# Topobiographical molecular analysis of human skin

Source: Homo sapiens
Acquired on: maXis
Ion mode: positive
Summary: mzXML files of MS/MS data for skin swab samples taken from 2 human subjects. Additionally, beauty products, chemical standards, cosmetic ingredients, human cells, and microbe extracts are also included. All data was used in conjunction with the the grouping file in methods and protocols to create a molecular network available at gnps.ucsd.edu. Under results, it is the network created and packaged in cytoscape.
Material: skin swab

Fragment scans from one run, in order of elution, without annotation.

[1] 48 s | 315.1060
strong (>30%): 105.032 149.058
medium (5-30%): 106.037 150.061 151.069 154.057 163.074 177.092 221.911 245.099 247.014 272.044 295.035 313.151

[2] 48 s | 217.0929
strong (>30%): 137.021 164.968 170.995 171.034 191.055 197.012 209.022 215.023

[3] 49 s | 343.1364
strong (>30%): 163.073
medium (5-30%): 105.032 106.034 164.075 183.910 262.134
weak (<5%): 165.077 168.086 207.060 211.091 249.034 261.028 266.180 309.266

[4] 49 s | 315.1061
strong (>30%): 105.033 149.058
medium (5-30%): 87.896 105.072 106.035 123.042 150.060 170.967 177.088 208.003 270.021 274.983 298.041 313.152

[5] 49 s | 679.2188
strong (>30%): 337.101 365.133
medium (5-30%): 243.102 338.106 366.136 367.137
weak (<5%): 178.081 286.994 314.984 323.903 339.118 353.000 659.531 665.446

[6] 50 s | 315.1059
strong (>30%): 105.032 149.058
medium (5-30%): 137.018 150.060 152.062 177.090 178.092 227.046 258.925 273.893 294.100 295.042 297.280 313.158

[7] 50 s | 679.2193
strong (>30%): 337.103 365.134 366.138
medium (5-30%): 338.107
weak (<5%): 163.071 195.097 238.926 335.035 339.109 406.976 493.130 494.088 619.099 676.312

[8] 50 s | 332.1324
strong (>30%): 105.032 149.058
medium (5-30%): 150.063
weak (<5%): 116.116 128.066 172.110 175.109 197.118 217.054 265.146 285.265 293.109

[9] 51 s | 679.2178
strong (>30%): 337.104 365.132 366.137
medium (5-30%): 338.105 339.107 367.138 367.270
weak (<5%): 160.986 178.092 276.972 335.188 341.938 347.089 381.101

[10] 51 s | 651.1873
strong (>30%): 337.102
medium (5-30%): 338.106 339.105 533.500
weak (<5%): 115.114 140.030 150.054 318.852 340.106 342.048 370.197 499.535 554.988

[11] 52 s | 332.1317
strong (>30%): 149.058
medium (5-30%): 105.032 150.060
weak (<5%): 106.037 157.078

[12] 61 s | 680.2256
strong (>30%): 337.101 365.133 366.136
medium (5-30%): 338.102 339.107 367.139 620.490
weak (<5%): 221.091 230.979 373.083 538.679 545.117 566.598 651.565

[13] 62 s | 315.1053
strong (>30%): 149.058
medium (5-30%): 105.032 150.062 177.089 313.159
weak (<5%): 106.036 136.075 157.083 159.035 172.972 226.881 230.091 273.065 281.180

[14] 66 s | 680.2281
strong (>30%): 337.102 365.133 366.135
medium (5-30%): 275.941 338.104 339.110 367.132 453.285
weak (<5%): 184.892 315.051 339.138 364.743 450.669 489.085

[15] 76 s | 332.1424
strong (>30%): 149.058
medium (5-30%): 105.032 150.062 171.063 273.002 311.065
weak (<5%): 109.098 121.100 190.997 215.023 243.052 291.230 294.858 314.205

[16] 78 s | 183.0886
strong (>30%): 97.967 123.041 141.956
medium (5-30%): 105.027 113.959 115.975 121.057 138.012 138.068 153.054 156.144 159.967 164.063 181.084

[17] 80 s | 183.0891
strong (>30%): 95.048 97.967 113.964 141.956 165.086
medium (5-30%): 116.966 135.043 140.061 142.961 143.958 149.059 153.047 164.984 181.090

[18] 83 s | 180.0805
strong (>30%): 143.104 171.083
medium (5-30%): 91.030 97.969 118.063 119.048 141.958 150.054 158.051 159.964 162.078 163.130 165.090 178.093

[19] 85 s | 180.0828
strong (>30%): 97.966 125.095 141.956 143.105 159.966 171.082 173.042
medium (5-30%): 76.904 118.044 129.019 152.040 157.013 164.081 177.982

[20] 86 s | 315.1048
strong (>30%): 105.032 149.058
medium (5-30%): 100.033 106.038 150.060 177.091 253.060 258.056 297.235 313.158
weak (<5%): 150.115 151.069 157.084 255.069

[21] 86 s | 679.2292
strong (>30%): 337.102 365.134 366.137
medium (5-30%): 338.104 367.131
weak (<5%): 219.088 245.003 259.098 333.019 436.063 502.980 517.151 537.217 542.608

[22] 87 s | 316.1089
strong (>30%): 105.031 149.057
medium (5-30%): 106.035 150.061 177.090 178.095
weak (<5%): 140.869 180.088 197.009 203.137 225.094 259.085 273.058 288.022

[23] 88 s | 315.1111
strong (>30%): 105.032 149.058
medium (5-30%): 150.060 157.080 177.090 313.161
weak (<5%): 106.032 163.079 183.095 195.136 226.080 239.246 295.196 313.201

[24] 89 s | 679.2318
strong (>30%): 337.103 365.133
medium (5-30%): 128.104 286.906 318.895 338.107 338.703 363.086 366.136 367.152 384.156 502.592 586.938 653.068

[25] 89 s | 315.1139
strong (>30%): 149.058
medium (5-30%): 105.032 125.093 150.061 157.085 177.088 219.097 313.162
weak (<5%): 118.042 191.140 220.025 264.166 277.025 299.079

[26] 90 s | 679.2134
strong (>30%): 337.100 365.133 366.132
medium (5-30%): 328.993 338.102 357.027 367.135 414.761 415.462
weak (<5%): 237.956 309.147 339.106 365.229 381.350

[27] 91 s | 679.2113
strong (>30%): 337.103 365.133 366.135
medium (5-30%): 338.104 367.141
weak (<5%): 149.055 183.096 244.049 339.108 339.226 364.140 423.095 527.990 602.540

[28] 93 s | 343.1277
strong (>30%): 105.032 163.073
medium (5-30%): 106.035 164.077 181.079 183.096
weak (<5%): 107.039 128.009 163.107 257.073 265.021 270.106 291.189 309.192

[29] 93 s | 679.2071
strong (>30%): 337.102 365.134 366.136
medium (5-30%): 107.017 163.079 194.972 243.046 335.182 338.104 338.904 367.138 462.093 479.134 661.779

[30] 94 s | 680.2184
strong (>30%): 337.101 365.133
medium (5-30%): 105.033 338.104 366.139 367.143
weak (<5%): 247.959 297.307 338.205 339.223 344.819 347.994 383.089 437.022

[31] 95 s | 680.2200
strong (>30%): 337.103 365.133
medium (5-30%): 338.103 339.110 366.137 367.137
weak (<5%): 105.027 163.079 163.862 337.190 395.107 520.937 574.024 604.592

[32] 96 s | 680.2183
strong (>30%): 337.102 365.135 366.139
medium (5-30%): 338.107
weak (<5%): 211.088 322.123 324.931 326.998 336.934 339.105 353.052 451.948 497.089 510.050

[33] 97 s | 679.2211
strong (>30%): 337.102 365.134
medium (5-30%): 165.076 211.091 338.105 366.134 367.140 383.094 452.084 526.598
weak (<5%): 405.073 468.565 489.077 522.604

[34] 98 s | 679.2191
strong (>30%): 337.102 365.133
medium (5-30%): 338.106 366.138 367.138
weak (<5%): 164.081 275.093 331.229 340.106 381.288 540.503 650.510 659.539 661.064

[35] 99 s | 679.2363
strong (>30%): 337.100 365.132 366.136
medium (5-30%): 338.105
weak (<5%): 149.056 150.061 205.844 336.084 359.235 365.206 367.142 397.859 480.976 558.676

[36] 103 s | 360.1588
strong (>30%): 105.032 163.073
medium (5-30%): 106.037 164.077 177.087 200.071
weak (<5%): 151.047 163.018 189.990 204.991 278.987 313.200 321.105 343.104

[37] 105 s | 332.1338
strong (>30%): 105.032 149.058
medium (5-30%): 91.960 106.035 116.958 116.998 150.061 151.065 153.054 167.059 195.064 199.080 225.061 269.195

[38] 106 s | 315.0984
strong (>30%): 149.058
medium (5-30%): 105.033 106.037 150.062 177.088 313.155
weak (<5%): 137.091 151.060 151.198 178.097 217.227 247.089 278.924 290.035

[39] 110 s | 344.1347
strong (>30%): 105.032 163.074
medium (5-30%): 106.037 144.108 164.076 165.083 231.012 327.225
weak (<5%): 137.058 169.056 173.975 202.107 285.880 331.019

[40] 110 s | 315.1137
strong (>30%): 149.057
medium (5-30%): 105.032 150.062
weak (<5%): 106.034 171.008 177.087 179.104 212.048 227.037 280.847 298.007 313.163 313.271 313.303

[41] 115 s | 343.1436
strong (>30%): 105.032 163.074
medium (5-30%): 106.036 164.076 224.039 268.052 324.067
weak (<5%): 169.082 214.979 215.055 247.086 276.066 277.068 289.204

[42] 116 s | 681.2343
strong (>30%): 337.102 365.133
medium (5-30%): 338.107 366.136
weak (<5%): 222.062 287.054 320.114 339.106 352.078 365.035 367.135 429.091 433.671 631.023

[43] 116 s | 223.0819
strong (>30%): 103.054 121.039 141.958 149.023 149.096 155.973 157.013 158.063 159.969 177.091 179.001 191.083 201.093 205.085

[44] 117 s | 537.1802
strong (>30%): 337.102
medium (5-30%): 207.009 207.098 223.088 223.115 225.107 225.133 227.121 275.046 338.106 339.109 389.056 443.262 455.739

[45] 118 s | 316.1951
strong (>30%): 105.033 149.058
medium (5-30%): 98.058 106.040 119.016 124.057 150.061 177.090 189.016 216.120 226.083 239.055 241.116 314.154

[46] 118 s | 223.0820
strong (>30%): 105.034 109.062 111.044 138.061 139.039 141.956 157.095 162.060 188.953 189.087 191.124 198.138 200.969 221.077

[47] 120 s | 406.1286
strong (>30%): 303.084 304.086
medium (5-30%): 123.009 123.041 140.032 141.072 151.037 161.054 175.038 205.989 207.100 303.146 305.089 383.222

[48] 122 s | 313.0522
strong (>30%): 105.032 149.058
medium (5-30%): 113.103 120.000 125.126 150.062 167.000 177.092 181.020 199.029 259.105 293.038 311.146 311.247

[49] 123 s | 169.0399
strong (>30%): 109.026 141.053
medium (5-30%): 98.954 109.064 111.005 111.115 116.966 123.078 125.064 126.029 132.955 142.055 151.045 167.105

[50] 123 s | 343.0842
strong (>30%): 105.032 163.073
medium (5-30%): 106.037 164.076 181.048 182.051 193.050 325.093 328.090
weak (<5%): 110.038 246.118 261.077 301.991 341.188

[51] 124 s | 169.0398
strong (>30%): 141.053
medium (5-30%): 93.033 109.027 109.063 111.005 125.058 126.030 142.056 151.035 154.023 167.066
weak (<5%): 112.042 139.048 142.084

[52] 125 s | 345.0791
strong (>30%): 105.033 163.073
medium (5-30%): 95.050 123.044 163.040 164.078 171.098 183.061 193.047 221.051 266.115 317.096 327.080 343.174

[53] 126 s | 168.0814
strong (>30%): 149.116
medium (5-30%): 94.036 111.003 112.042 117.088 118.089 121.050 125.057 130.964 131.106 141.054 147.030 150.119 166.077

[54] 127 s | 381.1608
strong (>30%): 233.068 251.078
medium (5-30%): 129.020 165.045 168.093 171.094 187.072 196.045 225.088 235.093 237.095 250.061 285.017 335.172

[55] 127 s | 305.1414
strong (>30%): 137.058
medium (5-30%): 94.041 122.034 138.062 241.082 303.091
weak (<5%): 95.047 133.890 153.018 155.034 162.042 181.061 253.080 273.110

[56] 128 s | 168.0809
strong (>30%): 149.115
medium (5-30%): 109.046 111.006 112.048 117.089 121.050 126.029 131.104 141.091 148.068 149.079 150.119 155.046 162.004

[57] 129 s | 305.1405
strong (>30%): 137.058
medium (5-30%): 94.042 122.034 138.060 153.069 181.062 285.103
weak (<5%): 127.035 130.064 151.076 169.061 199.066 213.090 279.090

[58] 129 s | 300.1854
strong (>30%): 137.058
medium (5-30%): 94.040 101.062 105.031 122.035 149.056 150.124 177.091 183.174 225.124 235.012 253.079 257.247 273.113

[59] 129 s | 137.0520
strong (>30%): 94.040 103.038 107.085 112.044 115.003 121.054 122.036 128.059 133.015
medium (5-30%): 91.053 95.040 118.102 121.026

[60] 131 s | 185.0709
strong (>30%): 153.052
medium (5-30%): 125.057 139.038 154.059 155.065 170.054
weak (<5%): 97.967 99.043 110.034 111.039 123.075 126.059 141.956 151.070

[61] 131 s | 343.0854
strong (>30%): 105.031 163.074
medium (5-30%): 106.034 123.042 125.056 131.071 140.046 154.062 164.076 165.082 171.095 185.075 325.087 341.146

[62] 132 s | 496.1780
strong (>30%): 185.078
medium (5-30%): 110.036 125.059 145.050 150.073 153.055 154.060 170.055 186.083 281.104 299.115 311.105 347.135
weak (<5%): 397.103

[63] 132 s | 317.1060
strong (>30%): 105.033 149.057 171.100
medium (5-30%): 150.061 161.067 170.050 172.102 177.089 178.092 179.049 185.076 244.210 263.089 281.098

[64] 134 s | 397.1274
strong (>30%): 98.859 122.078 167.070 168.083 177.093 209.074 223.079 235.088 261.105 273.165 294.063 296.095 312.076 345.125

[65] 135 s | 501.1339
strong (>30%): 498.149
medium (5-30%): 98.970 125.059 153.054 154.057 185.077 186.082 209.076 319.073 406.107 408.125 453.134 454.130 499.151

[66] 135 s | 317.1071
strong (>30%): 149.058 194.055 197.078 209.079 227.089 251.088 263.089 281.100
medium (5-30%): 163.037 167.069 179.033 182.054 185.080 235.094

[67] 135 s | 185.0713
strong (>30%): 153.053 154.060
medium (5-30%): 109.025 110.034 111.043 123.078 125.058 127.038 141.088 141.952 151.071 155.064 169.084 170.055

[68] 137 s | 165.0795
strong (>30%): 105.031 163.074
medium (5-30%): 100.932 106.033 109.027 111.075 133.063 134.010 137.059 139.980 140.985 141.977 152.057 161.059

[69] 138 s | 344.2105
strong (>30%): 163.074 327.198
medium (5-30%): 105.032 106.034 133.083 139.036 164.076 177.107 283.174 328.201
weak (<5%): 97.027 123.047 150.983 329.197

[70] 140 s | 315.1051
strong (>30%): 105.031 149.058
medium (5-30%): 106.035 110.971 132.054 150.061 151.034 177.087 225.109 251.109 294.090 297.129 313.124 313.151

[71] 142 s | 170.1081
strong (>30%): 152.105
medium (5-30%): 124.109 134.095 153.108
weak (<5%): 92.054 95.057 109.061 112.078 113.076 123.079 125.094 127.099 128.105 142.046

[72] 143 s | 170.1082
strong (>30%): 152.106
medium (5-30%): 105.069 107.083 109.064 112.074 123.077 127.098 128.103 134.093 135.073 137.095 153.109 155.034 157.187

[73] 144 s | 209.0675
strong (>30%): 95.084 105.070 117.067 119.082 123.079 149.058 149.095 161.129 165.128 167.104 175.036 177.055 207.097 207.137

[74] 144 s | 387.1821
strong (>30%): 207.136
medium (5-30%): 113.060 119.083 123.078 133.100 135.113 149.093 161.134 171.118 181.047 189.126 208.139 225.146 385.144

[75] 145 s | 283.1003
strong (>30%): 265.138 268.076 281.134
medium (5-30%): 91.055 107.048 137.053 151.079 159.115 195.008 209.074 217.045 226.047 231.057 239.067

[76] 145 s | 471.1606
strong (>30%): 105.034 181.084 209.079 225.070 243.085 283.114 283.151 313.138 367.135
medium (5-30%): 133.027 181.044 388.798 432.458 468.221

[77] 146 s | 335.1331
strong (>30%): 149.057 150.063 251.052 265.075 317.134 320.399 333.143
medium (5-30%): 122.012 124.054 223.044 277.200 284.034 317.874 319.055

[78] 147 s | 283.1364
strong (>30%): 149.128 265.140 281.132
medium (5-30%): 91.055 99.041 153.086 155.076 179.105 206.152 229.115 248.090 262.096 264.034 267.048

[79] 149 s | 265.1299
strong (>30%): 103.054 111.041 155.105 158.067 172.086 175.075 187.109 189.090 193.085 205.123 211.110 236.074 247.133 251.087

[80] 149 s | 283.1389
strong (>30%): 233.074 251.085 265.138 281.132
medium (5-30%): 97.104 131.087 161.092 177.003 187.108 194.994 217.060 237.017 247.132 250.989

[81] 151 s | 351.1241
strong (>30%): 96.992 143.110 151.093 193.061 207.098 208.109 215.035 232.034 245.068 250.072 260.190 263.061 319.112 332.207

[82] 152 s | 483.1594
strong (>30%): 137.057 154.045 169.087 171.001 209.111 242.000 253.136 266.180 304.019 337.099 338.108 371.112 478.172 480.179

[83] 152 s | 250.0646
strong (>30%): 107.048 117.983 121.061 133.049 176.037 178.026 181.071 193.061 195.100 201.006 203.109 213.126 215.128 233.165

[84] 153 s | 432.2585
strong (>30%): 415.251 416.254
medium (5-30%): 133.084 149.058 177.109 221.132 265.162 273.091 275.059 315.002 327.193 371.225 396.111 430.210

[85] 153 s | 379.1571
strong (>30%): 165.014 178.977 192.093 194.115 197.113 236.116 268.104 285.091 293.058 299.127 319.085 320.103 333.120 361.165

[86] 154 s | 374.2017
strong (>30%): 145.067 189.093 233.118 321.170 322.176
medium (5-30%): 101.040 103.022 146.068 147.046 148.051 191.068 215.061 235.098 277.145

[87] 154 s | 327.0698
strong (>30%): 147.041 148.050 175.037 177.054 189.048 203.024 205.045 217.048 226.178 285.034 285.274 309.069 325.161
medium (5-30%): 299.087

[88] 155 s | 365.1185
strong (>30%): 234.119
medium (5-30%): 98.978 105.033 117.001 124.114 183.061 204.980 234.083 235.123 243.094 264.085 272.096 281.073 313.106

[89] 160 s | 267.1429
strong (>30%): 249.110
medium (5-30%): 115.051 128.059 250.115 265.138
weak (<5%): 129.066 141.069 142.075 157.063 161.093 173.059 207.096 217.086 219.100

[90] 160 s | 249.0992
strong (>30%): 115.054 116.059 128.060 141.068 144.053 145.060 157.063 159.079 187.072 189.090 204.077 216.075 219.098 231.099

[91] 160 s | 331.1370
strong (>30%): 105.032 149.057
medium (5-30%): 150.060 158.989 170.995 201.085 221.088 249.108 253.034 273.042 287.124 291.219 320.101 329.106
